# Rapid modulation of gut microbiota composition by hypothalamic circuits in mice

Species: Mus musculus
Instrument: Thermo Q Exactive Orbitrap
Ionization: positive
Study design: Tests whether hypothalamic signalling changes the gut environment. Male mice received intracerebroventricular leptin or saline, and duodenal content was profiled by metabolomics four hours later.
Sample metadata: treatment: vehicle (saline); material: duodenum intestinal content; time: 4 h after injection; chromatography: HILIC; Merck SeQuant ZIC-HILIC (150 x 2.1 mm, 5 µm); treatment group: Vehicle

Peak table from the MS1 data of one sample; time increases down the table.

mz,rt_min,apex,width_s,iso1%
172.0669,11.99,1.7e5,13,-
152.0220,11.99,1.6e5,29,-
132.0967,11.99,1.5e5,29,-
77.0364,11.99,1.4e5,32,-
137.0515,11.99,1.4e5,54,-
360.1875,11.99,1.2e5,13,-
146.1651,11.99,1.1e5,48,-
76.0217,11.99,1.1e5,16,-
217.1544,11.99,9.7e4,26,-
144.1019,11.99,8.6e4,90,-
76.0426,11.99,7.7e4,13,-
388.2536,11.99,6.6e4,26,-
81.0252,11.99,6.6e4,138,-
333.1762,11.99,6.4e4,29,-
118.0827,11.99,5.8e4,19,-
496.3391,11.99,5.4e4,87,-
132.0611,11.99,4.9e4,35,-
143.1179,11.99,4.3e4,84,-
230.1861,11.99,4.0e4,87,-
80.0325,11.99,3.3e4,32,-
79.9897,12.05,1.1e6,29,-
467.2974,12.05,9.7e5,13,21
170.0923,12.05,8.8e5,32,7
348.0700,12.05,8.5e5,45,15
88.0393,12.05,6.1e5,22,-
387.2961,12.05,3.9e5,13,-
203.1025,12.05,3.6e5,13,-
60.0447,12.05,3.5e5,22,-
90.0524,12.05,2.3e5,26,-
234.1523,12.05,2.2e5,16,-
87.0553,12.05,2.2e5,13,-
219.0973,12.05,2.1e5,13,-
76.0417,12.05,1.7e5,29,-
81.0423,12.05,1.5e5,64,-
132.0976,12.05,1.4e5,26,-
178.1055,12.05,1.2e5,45,-
479.2968,12.05,1.2e5,19,-
81.9879,12.05,1.2e5,189,-
204.1342,12.05,1.1e5,42,-
144.0654,12.05,8.6e4,22,-
